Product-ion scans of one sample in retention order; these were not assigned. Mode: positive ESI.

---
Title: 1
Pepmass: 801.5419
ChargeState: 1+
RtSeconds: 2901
mz: [184.0862, 185.0433, 219.0946, 336.2893, 340.3211, 461.1457, 474.7289, 484.5416, 511.5499, 514.7377, 558.4991, 642.7633, 707.8973, 741.6416, 742.5726, 759.5048, 765.5999, 783.4507]
y: [100, 20, 13, 13, 10, 30, 25, 23, 11, 4, 4, 22, 17, 12, 32, 17, 7, 58]

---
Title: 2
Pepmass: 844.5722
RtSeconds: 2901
mz: [256.2905, 264.2599, 265.2968, 282.8501, 502.5149, 504.6847, 520.5825, 562.5078, 584.5621, 601.5628, 602.7451, 659.5997, 682.7988, 785.6337, 796.9410, 826.8121]
y: [5, 79, 3, 18, 90, 34, 100, 32, 5, 6, 3, 28, 7, 4, 8, 5]

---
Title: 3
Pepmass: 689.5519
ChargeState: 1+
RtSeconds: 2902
mz: [184.0411, 221.2489, 265.1731, 279.9695, 331.3996, 333.3661, 351.0888, 406.4512, 407.2839, 414.2865, 434.3093, 437.5032, 549.4639, 588.7005, 615.8370, 628.4621, 654.2892, 671.6182, 672.4626]
y: [51, 10, 14, 10, 18, 31, 14, 26, 16, 27, 38, 31, 55, 25, 17, 23, 20, 100, 85]

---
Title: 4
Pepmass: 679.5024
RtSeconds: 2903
mz: [184.0303, 185.0063, 282.2547, 311.2555, 427.9687, 504.5020, 552.5544, 623.5389, 661.8950, 662.5858, 663.4922, 667.3373]
y: [100, 31, 6, 4, 6, 3, 4, 6, 24, 3, 10, 3]

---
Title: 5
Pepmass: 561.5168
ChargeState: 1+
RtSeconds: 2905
mz: [93.0693, 95.0844, 97.1000, 99.1156, 100.1108, 106.8680, 107.0839, 109.1001, 111.1156, 118.9141, 118.9295, 121.0993, 123.1158, 135.1148, 137.1306, 151.1469, 161.1305, 163.1463, 164.7968, 245.2241, 263.2337, 321.2722, 328.9804, 341.0863, 388.9375, 549.0948, 561.5172]
y: [17, 54, 75, 16, 23, 7, 11, 36, 46, 6, 5, 36, 19, 18, 12, 11, 10, 11, 7, 12, 34, 16, 7, 7, 7, 8, 100]

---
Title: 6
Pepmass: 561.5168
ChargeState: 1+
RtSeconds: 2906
mz: [122.0729, 141.1861, 147.0773, 151.1428, 155.1514, 163.1539, 179.1016, 183.1416, 193.2065, 221.2107, 225.2590, 245.3020, 263.1980, 270.1243, 281.3017, 282.2325, 301.3474, 307.3234, 319.3426, 321.3889, 322.3957, 337.3509, 501.3747, 504.4583, 529.3491, 530.9411, 543.4420, 544.5425]
y: [6, 8, 6, 7, 17, 8, 10, 6, 8, 5, 25, 11, 44, 7, 100, 5, 6, 32, 29, 38, 8, 5, 10, 9, 13, 7, 54, 27]

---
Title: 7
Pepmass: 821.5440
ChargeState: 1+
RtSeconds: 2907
mz: [184.0267, 221.9852, 365.1743, 376.2009, 463.1907, 464.1931, 465.7411, 469.4343, 483.4460, 496.4660, 500.7367, 505.7695, 517.5366, 595.5393, 721.5564, 722.5890, 723.7570, 743.5510, 746.5748, 747.5747, 760.5425, 761.6210, 762.7194, 765.5529, 791.7070, 803.6595, 804.5754, 806.7385]
y: [79, 16, 31, 44, 91, 18, 41, 11, 24, 18, 21, 25, 28, 15, 30, 39, 36, 37, 18, 24, 40, 63, 97, 100, 16, 74, 44, 7]

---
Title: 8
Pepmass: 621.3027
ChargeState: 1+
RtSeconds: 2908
mz: [215.2213, 241.2429, 271.2530, 279.0412, 335.1944, 377.2274, 433.1822, 434.1258, 509.2656, 565.2493, 566.3369]
y: [5, 8, 10, 4, 18, 6, 36, 5, 32, 100, 10]

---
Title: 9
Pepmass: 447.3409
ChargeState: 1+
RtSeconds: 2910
mz: [85.1123, 99.0403, 141.0011, 149.0011, 289.0558, 307.1378]
y: [6, 6, 43, 7, 100, 21]

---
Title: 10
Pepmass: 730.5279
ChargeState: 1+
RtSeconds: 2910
mz: [183.9959, 185.0743, 512.2957, 552.4626, 688.1956, 712.4124]
y: [100, 5, 7, 5, 3, 4]

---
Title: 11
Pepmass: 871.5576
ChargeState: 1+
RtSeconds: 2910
mz: [120.9639, 135.0009, 143.9910, 149.0027, 180.8608, 184.0703, 196.9326, 222.8858, 238.1435, 261.0312, 264.9052, 283.0145, 307.7178, 313.2483, 343.2635, 367.3148, 370.7306, 391.0182, 464.1720, 518.2985, 578.5580, 589.5104, 611.5326]
y: [7, 5, 5, 6, 5, 87, 5, 5, 6, 10, 6, 100, 5, 7, 8, 6, 7, 6, 6, 6, 5, 13, 34]

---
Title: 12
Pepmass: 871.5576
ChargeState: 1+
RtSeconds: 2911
mz: [184.1612, 185.0955, 283.0089, 313.3718, 505.2258, 585.3293, 589.5513, 611.5469, 627.7169, 665.4579, 686.7603, 853.7103]
y: [4, 3, 15, 4, 8, 3, 8, 100, 5, 3, 3, 6]

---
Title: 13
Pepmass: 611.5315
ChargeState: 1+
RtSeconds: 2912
mz: [91.0530, 93.0687, 95.0843, 97.1000, 105.0685, 107.0842, 109.0998, 111.1154, 117.0682, 119.0840, 121.0994, 123.1151, 131.0837, 133.0993, 135.1145, 145.0991, 147.1151, 149.0428, 157.0991, 159.1143, 203.1767, 221.0803, 285.0060, 286.0055, 287.2325, 355.0672, 356.0658, 519.4907]
y: [17, 15, 28, 100, 11, 10, 15, 41, 7, 14, 11, 7, 6, 7, 8, 5, 4, 7, 4, 3, 4, 5, 6, 6, 9, 5, 9, 6]

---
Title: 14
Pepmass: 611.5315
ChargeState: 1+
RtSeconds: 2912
mz: [131.0132, 133.1227, 135.1699, 137.1665, 159.0551, 171.1512, 177.1359, 179.0567, 185.0912, 187.2230, 205.1985, 209.2312, 213.2473, 241.1322, 247.1337, 263.2891, 269.2206, 281.3515, 287.3069, 289.3108, 307.3457, 311.2885, 327.3221, 343.3804, 345.9555, 371.3947, 379.4096, 447.3716]
y: [9, 4, 4, 5, 9, 7, 9, 6, 5, 7, 9, 6, 6, 5, 4, 5, 100, 22, 15, 12, 58, 5, 6, 8, 6, 9, 6, 5]

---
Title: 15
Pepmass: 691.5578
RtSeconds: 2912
mz: [184.0707, 185.0743, 186.0750]
y: [100, 27, 12]

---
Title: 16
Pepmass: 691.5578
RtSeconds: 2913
mz: [184.1090, 340.8476, 374.2625, 504.2693, 531.6213, 593.7168, 647.0948, 673.5915]
y: [100, 6, 4, 5, 3, 3, 5, 14]

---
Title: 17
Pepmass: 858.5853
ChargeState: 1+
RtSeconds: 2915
mz: [184.0157, 258.0318, 261.9674, 284.0253, 309.3406, 503.2253, 521.2238, 559.3948, 576.6617, 601.1260, 601.7325, 616.4752, 651.6088, 673.5406, 675.6057, 679.9604, 685.3147, 699.4380, 726.4794, 757.7717, 760.5973, 795.5536, 798.5382, 799.6154, 822.7050, 839.9836, 840.7902, 841.6100]
y: [100, 15, 6, 7, 7, 9, 6, 16, 6, 12, 32, 10, 9, 33, 7, 8, 6, 10, 9, 13, 16, 6, 10, 74, 10, 14, 37, 9]

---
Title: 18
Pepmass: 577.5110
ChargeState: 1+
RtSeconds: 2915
mz: [93.0686, 95.0843, 97.0999, 107.0840, 109.0997, 111.1153, 113.0946, 121.0994, 123.1151, 125.1307, 135.1148, 137.1304, 149.1302, 151.1460, 163.1457, 165.1613, 177.1605, 221.2233, 239.2332, 247.2383, 265.2487, 577.5102]
y: [7, 81, 36, 8, 55, 13, 3, 22, 28, 4, 23, 11, 12, 7, 6, 5, 3, 3, 15, 9, 25, 100]

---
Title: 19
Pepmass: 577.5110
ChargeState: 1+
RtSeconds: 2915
mz: [123.1187, 135.0915, 137.0910, 149.1425, 151.0776, 163.0553, 165.1598, 177.1568, 221.1492, 237.2899, 239.1913, 240.2136, 247.1762, 265.2255, 266.2785, 321.2559, 503.5835, 521.6143, 559.6586]
y: [4, 7, 6, 7, 12, 3, 5, 4, 3, 4, 59, 3, 23, 100, 8, 45, 25, 3, 9]

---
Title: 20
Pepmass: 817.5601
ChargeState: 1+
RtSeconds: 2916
mz: [184.0707, 185.0741, 219.1713]
y: [100, 13, 14]

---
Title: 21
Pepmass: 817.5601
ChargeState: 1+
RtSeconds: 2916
mz: [183.9951, 198.8857, 457.2023, 522.1177, 526.6033, 532.3643, 534.7935, 535.5207, 536.2196, 595.2347, 628.4241, 631.7507, 632.5486, 634.4578, 635.5638, 688.7214, 719.5654, 746.6122, 754.8232, 757.5579, 759.3923, 761.6566, 773.6663, 781.4718, 785.5190, 799.2427, 800.1403, 800.9662]
y: [85, 62, 16, 32, 77, 26, 32, 47, 41, 23, 36, 31, 46, 27, 25, 26, 18, 38, 39, 46, 19, 21, 46, 17, 100, 89, 77, 29]

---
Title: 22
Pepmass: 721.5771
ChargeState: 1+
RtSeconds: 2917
mz: [165.0624, 184.0592, 185.2335, 186.0390, 271.0287, 459.1132, 486.3544, 493.5127, 504.2773, 511.5663, 548.3356, 609.3372, 623.9124, 624.6085, 648.3586, 659.3441, 661.7118, 662.3783, 663.6731, 674.4980, 677.5922, 680.6594, 692.7402, 694.3798, 702.6436, 704.1472, 704.8062, 705.4403]
y: [5, 100, 8, 4, 4, 5, 5, 10, 11, 7, 7, 7, 22, 11, 4, 6, 27, 5, 11, 10, 4, 7, 15, 7, 4, 22, 49, 57]

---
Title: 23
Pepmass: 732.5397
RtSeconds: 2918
mz: [184.0056, 185.0177, 186.0509, 192.1860, 193.8700, 325.2141, 326.2935, 411.3579, 430.4502, 476.3825, 477.6966, 495.3587, 533.9799, 587.7286, 588.4676, 610.4028, 615.4965, 654.5603, 675.5104, 687.6653, 716.9385]
y: [100, 25, 4, 5, 3, 5, 9, 4, 6, 4, 4, 9, 9, 4, 3, 9, 5, 4, 6, 3, 7]

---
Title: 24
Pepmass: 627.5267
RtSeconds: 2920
mz: [91.0531, 93.0686, 95.0843, 97.0999, 105.0683, 107.0840, 109.0997, 111.1156, 119.0838, 121.0994, 123.1152, 131.0837, 133.0992, 135.1149, 137.1306, 145.0988, 149.1301, 151.1457, 159.1144, 163.1459, 177.1614, 205.1920, 247.2389, 265.2490, 271.2371, 339.2844, 393.2911, 627.5249]
y: [3, 9, 18, 6, 3, 8, 12, 3, 4, 17, 7, 3, 3, 13, 3, 3, 8, 2, 3, 6, 3, 4, 4, 11, 4, 31, 2, 100]

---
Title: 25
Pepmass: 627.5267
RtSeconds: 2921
mz: [271.2449, 289.3224, 337.3233, 339.2879, 340.2702, 341.3253, 345.3452]
y: [6, 5, 4, 100, 6, 4, 12]

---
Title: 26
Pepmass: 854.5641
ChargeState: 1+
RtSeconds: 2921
mz: [183.9684, 255.2288, 283.3422, 329.2975, 391.1999, 473.4128, 524.4514, 587.0098, 589.6832, 601.5464, 634.6241, 647.8232, 669.5836, 671.3290, 699.1904, 713.4336, 767.4888, 768.6298, 769.8601, 777.1423, 794.5170, 795.6099, 796.9174, 813.4608, 818.6555, 821.6290, 836.7589, 837.7122]
y: [100, 51, 12, 7, 7, 8, 14, 10, 13, 10, 22, 9, 10, 8, 9, 9, 86, 8, 8, 7, 30, 60, 7, 7, 27, 10, 67, 44]

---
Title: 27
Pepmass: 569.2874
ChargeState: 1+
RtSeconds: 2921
mz: [401.1013, 457.1626, 513.2247]
y: [24, 100, 11]

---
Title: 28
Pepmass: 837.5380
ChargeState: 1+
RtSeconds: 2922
mz: [178.2038, 184.0855, 262.2784, 355.1484, 421.2457, 432.1868, 464.5012, 475.3154, 499.2826, 501.3788, 595.8303, 630.1060, 650.8213, 651.7380, 652.6866, 654.5992, 702.6077, 739.5623, 743.4559, 751.4187, 752.6232, 763.6121, 777.8555, 778.8009, 789.9287, 793.4943, 802.4760, 819.7034]
y: [6, 14, 8, 3, 4, 8, 3, 7, 15, 5, 8, 4, 4, 9, 53, 5, 3, 7, 6, 4, 5, 6, 9, 23, 6, 8, 5, 100]

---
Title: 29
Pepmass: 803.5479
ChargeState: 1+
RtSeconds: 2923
mz: [183.9738, 349.2620, 395.7296, 473.3194, 536.4231, 539.4994, 609.0945, 616.8582, 617.8563, 620.7059, 659.5508, 684.6775, 690.5348, 695.3568, 705.6019, 743.8092, 744.5615, 785.6625, 786.6405, 794.5742, 799.1906]
y: [60, 6, 7, 6, 3, 3, 4, 5, 4, 14, 7, 4, 5, 10, 21, 22, 100, 95, 5, 14, 5]

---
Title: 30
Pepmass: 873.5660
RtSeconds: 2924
mz: [184.1057, 282.9863, 284.0990, 314.0645, 343.3090, 370.1949, 505.4050, 549.5668, 561.4738, 578.4886, 611.5061, 612.6643, 613.6300, 631.5603, 639.4045, 674.7898, 687.6003, 688.7062, 711.6698, 751.5923, 775.4541, 786.3540, 802.6312, 814.5896, 841.6886, 846.5273, 855.8102, 856.6609]
y: [5, 8, 5, 4, 5, 4, 6, 11, 4, 6, 6, 31, 100, 5, 6, 5, 7, 26, 5, 5, 4, 5, 7, 11, 9, 6, 17, 7]

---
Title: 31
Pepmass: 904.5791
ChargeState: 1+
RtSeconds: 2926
mz: [287.0181, 322.0392, 456.3534, 465.2962, 486.2031, 550.4525, 576.9603, 583.7012, 595.1958, 607.6014, 643.6505, 654.5553, 700.6758, 742.1088, 807.8522, 816.6556, 819.5724, 820.8472, 833.2223, 844.3193, 845.7620, 846.5267, 849.2074, 859.5288, 861.6649, 874.0156, 886.8423, 887.8669]
y: [41, 33, 11, 15, 12, 17, 11, 12, 10, 9, 13, 9, 16, 21, 13, 9, 8, 11, 12, 27, 31, 100, 10, 26, 8, 9, 47, 82]

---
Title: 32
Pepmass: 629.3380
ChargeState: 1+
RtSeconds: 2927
mz: [133.0764, 135.1686, 175.1140, 187.1286, 189.1684, 191.1849, 195.1461, 203.2554, 215.1961, 227.2421, 229.1785, 243.1948, 257.1751, 265.2427, 266.1780, 279.2946, 299.2723, 320.0724, 339.4025, 340.2863, 341.3362, 345.3415, 346.3641, 347.3153, 354.1889, 371.4125, 485.2280, 593.6102]
y: [12, 13, 9, 7, 11, 6, 7, 12, 22, 9, 11, 7, 7, 6, 8, 6, 19, 17, 69, 100, 65, 19, 26, 18, 6, 10, 16, 7]

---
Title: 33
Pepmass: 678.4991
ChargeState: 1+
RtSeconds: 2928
mz: [184.1247, 278.7083, 412.3313, 533.4951, 572.4726, 621.0026, 637.6505, 659.7071]
y: [100, 6, 4, 3, 11, 15, 8, 6]

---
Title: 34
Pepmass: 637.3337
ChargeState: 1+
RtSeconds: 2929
mz: [184.0705, 243.0147, 255.0745, 281.1263, 297.1209, 311.1365, 337.1879, 353.1823, 367.1983, 375.1071, 385.2087, 431.1687, 637.3324]
y: [1, 1, 2, 5, 1, 9, 5, 1, 15, 5, 4, 33, 100]

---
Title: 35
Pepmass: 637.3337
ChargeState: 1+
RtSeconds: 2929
mz: [311.1747, 337.1694, 367.1992, 375.0987, 385.2583, 417.1432, 431.1943, 581.3452]
y: [5, 4, 11, 38, 4, 4, 100, 7]

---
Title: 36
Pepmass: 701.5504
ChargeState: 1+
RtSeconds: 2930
mz: [184.0361, 219.1900, 306.2702, 468.2556, 484.4557, 495.1206, 502.5418, 524.4280, 643.3364, 645.1866, 683.6031, 684.4229]
y: [100, 4, 6, 4, 5, 9, 4, 5, 4, 5, 8, 4]

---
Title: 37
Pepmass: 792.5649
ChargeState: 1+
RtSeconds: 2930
mz: [184.0382, 373.1374, 406.3054, 406.9389, 479.5614, 486.5585, 496.0808, 519.4738, 538.3492, 585.0815, 586.1783, 586.8885, 596.9781, 608.7280, 609.5304, 610.7208, 705.4296, 733.5471, 774.7291]
y: [98, 5, 10, 11, 12, 9, 10, 26, 11, 44, 100, 27, 12, 23, 48, 26, 29, 69, 33]

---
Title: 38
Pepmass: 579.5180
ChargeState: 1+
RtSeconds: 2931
mz: [93.0688, 94.0721, 95.0844, 96.0876, 97.1000, 98.1032, 107.0841, 108.0875, 109.0998, 110.1031, 111.1154, 112.1189, 121.0995, 122.1029, 123.1152, 124.1184, 135.1150, 136.1185, 137.1304, 138.1339, 149.1304, 150.1338, 151.1458, 163.1462, 165.1614, 265.2488, 266.2527, 579.5202]
y: [13, 5, 100, 31, 39, 12, 13, 4, 62, 20, 13, 4, 28, 11, 26, 10, 23, 9, 8, 4, 11, 6, 4, 5, 4, 4, 5, 6]

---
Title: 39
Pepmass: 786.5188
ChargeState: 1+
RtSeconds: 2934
mz: [184.0627, 333.4071, 469.3148, 522.4446, 564.2863, 568.4658, 601.5724, 603.6201, 616.3030, 660.1514, 668.4800, 684.2286, 688.6744, 725.6891, 727.5878, 730.4703, 743.0558, 768.7394]
y: [86, 5, 5, 6, 3, 12, 32, 4, 6, 4, 8, 5, 8, 5, 29, 6, 6, 100]

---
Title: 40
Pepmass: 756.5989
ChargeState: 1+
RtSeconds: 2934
mz: [184.0707, 185.0743, 186.0751, 262.2492, 518.4862]
y: [100, 15, 4, 13, 3]

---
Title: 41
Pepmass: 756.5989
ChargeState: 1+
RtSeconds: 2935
mz: [184.0466, 185.0495, 436.1730, 518.5486, 519.3645, 536.5077, 538.1023, 627.4026, 633.3572, 680.5823, 681.6459, 683.5325, 685.2693, 698.5013, 699.5194, 700.5525, 738.6080, 739.7976]
y: [68, 16, 4, 12, 4, 9, 4, 3, 5, 80, 25, 4, 3, 100, 12, 4, 3, 16]

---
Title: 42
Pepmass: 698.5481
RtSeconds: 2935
mz: [518.5314, 536.6215, 680.5747]
y: [18, 7, 100]

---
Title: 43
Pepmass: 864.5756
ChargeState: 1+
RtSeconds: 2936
mz: [257.9717, 267.0659, 271.0211, 428.3015, 497.4962, 522.4612, 536.5812, 539.4877, 565.7105, 566.5048, 570.5326, 582.0717, 594.5133, 607.5822, 609.4185, 633.4802, 665.6324, 679.6096, 681.7024, 702.2023, 706.3651, 750.8387, 764.8812, 767.6687, 777.7180, 800.9044, 846.7792, 852.1892]
y: [32, 10, 10, 12, 10, 10, 16, 23, 11, 9, 10, 10, 16, 60, 11, 9, 14, 45, 21, 28, 10, 10, 10, 9, 10, 10, 100, 9]

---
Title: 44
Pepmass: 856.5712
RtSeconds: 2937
mz: [183.9706, 246.2328, 548.3684, 588.5344, 592.8460, 636.6735, 638.3472, 663.3486, 671.7457, 673.7073, 674.5260, 716.3296, 724.6361, 727.5884, 795.2722, 799.8247, 800.6986, 821.8163, 835.1980, 838.7406, 839.8169, 847.4838]
y: [100, 3, 4, 5, 8, 12, 32, 12, 3, 4, 7, 3, 4, 9, 6, 6, 35, 4, 3, 54, 3, 3]

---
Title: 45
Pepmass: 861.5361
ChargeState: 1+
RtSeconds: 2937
mz: [184.0705, 185.0746, 265.0041, 283.0150, 284.0183, 285.0192, 577.5107, 578.5131, 579.5161]
y: [23, 4, 4, 100, 33, 22, 6, 6, 18]

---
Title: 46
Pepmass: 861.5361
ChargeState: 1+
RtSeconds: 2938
mz: [184.1258, 266.8356, 282.9131, 283.9359, 284.9749, 442.1819, 519.5790, 537.6104, 577.6494, 578.6874, 579.6245, 597.4407, 599.5370, 600.5592, 601.5961, 604.4539, 605.5532, 619.6861, 640.2856, 644.2723, 699.4625, 779.8826, 801.6146, 843.6080, 844.6527]
y: [4, 4, 100, 43, 27, 4, 9, 4, 4, 17, 32, 4, 5, 4, 37, 4, 6, 4, 3, 4, 6, 5, 5, 19, 5]

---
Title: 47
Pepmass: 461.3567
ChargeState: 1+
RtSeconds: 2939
mz: [141.1096, 155.1283, 213.0193, 222.0267, 289.2454, 302.0014, 303.1910, 307.2442, 321.2884, 344.2610, 386.2255, 403.3569, 419.3715, 443.4950, 444.2850]
y: [67, 35, 4, 4, 100, 7, 92, 43, 43, 5, 4, 5, 6, 12, 3]

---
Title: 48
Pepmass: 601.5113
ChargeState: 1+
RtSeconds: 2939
mz: [91.0530, 93.0687, 95.0843, 97.0637, 97.0999, 105.0685, 107.0841, 109.0998, 111.1153, 119.0840, 121.0995, 123.1152, 131.0836, 133.0993, 135.1150, 137.1304, 145.0990, 149.1302, 159.1146, 163.1452, 173.1294, 205.1918, 239.2329, 271.2379, 313.2691, 341.3006, 367.2791, 601.5104]
y: [11, 33, 56, 7, 19, 8, 26, 35, 7, 10, 36, 24, 9, 7, 22, 8, 5, 11, 7, 5, 6, 16, 11, 8, 100, 7, 8, 67]

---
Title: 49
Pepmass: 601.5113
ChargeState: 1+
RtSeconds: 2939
mz: [271.3121, 313.2772, 339.3972, 341.2396, 345.2180]
y: [10, 100, 4, 12, 5]

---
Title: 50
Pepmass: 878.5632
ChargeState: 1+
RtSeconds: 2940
mz: [184.0183, 280.1195, 296.2548, 299.9141, 300.9737, 372.4448, 383.4361, 431.2368, 522.4651, 539.3743, 575.3612, 609.5228, 613.4185, 677.5537, 706.6221, 711.5155, 767.3011, 790.2885, 792.5148, 802.3840, 818.4485, 819.8326, 820.6901, 834.8969, 839.1483, 842.7765, 860.7271, 862.1941]
y: [97, 22, 17, 16, 43, 16, 35, 26, 16, 21, 33, 17, 31, 28, 35, 21, 16, 19, 23, 16, 50, 100, 48, 21, 23, 30, 27, 68]

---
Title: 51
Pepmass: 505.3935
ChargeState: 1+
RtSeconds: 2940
mz: [234.0339, 237.2186, 249.1866, 251.1608, 281.1186, 328.2129, 367.1250, 377.8732, 385.2551, 387.3241, 419.1982, 431.4151, 445.2177, 446.2626, 448.1879, 449.4080, 458.9753, 461.3175, 469.2943, 473.1470, 487.2888, 488.3339, 496.1661, 505.3909]
y: [8, 6, 3, 4, 5, 2, 6, 8, 14, 7, 5, 1, 6, 2, 2, 8, 10, 6, 2, 4, 35, 16, 10, 100]

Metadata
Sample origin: Homo sapiens
Mass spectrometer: LTQ Orbitrap Velos
Extract: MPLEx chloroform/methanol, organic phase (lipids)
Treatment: pandemic H1N1 influenza virus (Cal04)
Material: cultured lung cells, lipid extract
Time: 24 h
Strain: Calu-3
Method: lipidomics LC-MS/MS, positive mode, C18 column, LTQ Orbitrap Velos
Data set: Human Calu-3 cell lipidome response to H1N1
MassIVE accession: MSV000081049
